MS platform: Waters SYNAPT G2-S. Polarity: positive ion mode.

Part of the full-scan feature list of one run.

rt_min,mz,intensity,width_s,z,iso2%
13.39,277.892,5.7e2,15,-,-
13.39,247.893,3.4e2,13,-,-
13.41,116.951,4.0e2,8,-,-
13.42,130.977,3.6e2,10,-,-
13.42,209.939,3.0e2,35,-,-
13.44,173.983,3.9e2,19,-,-
13.44,158.961,3.5e2,8,-,-
13.44,126.972,3.4e2,13,-,-
13.50,117.935,3.1e2,19,-,-
13.52,201.887,3.0e2,22,-,-
13.54,159.957,1.1e3,26,-,-
13.54,112.956,4.1e2,8,-,-
13.57,195.913,4.0e2,34,-,-
13.91,196.954,4.0e2,16,-,-
13.94,214.918,4.4e2,17,-,-
13.98,130.978,3.6e2,8,-,-
14.04,145.031,3.5e2,4,-,-
14.25,230.890,3.1e2,13,-,-
14.39,279.095,9.0e2,10,-,-
14.41,214.918,4.4e2,7,-,-
14.93,214.917,4.9e2,5,-,-
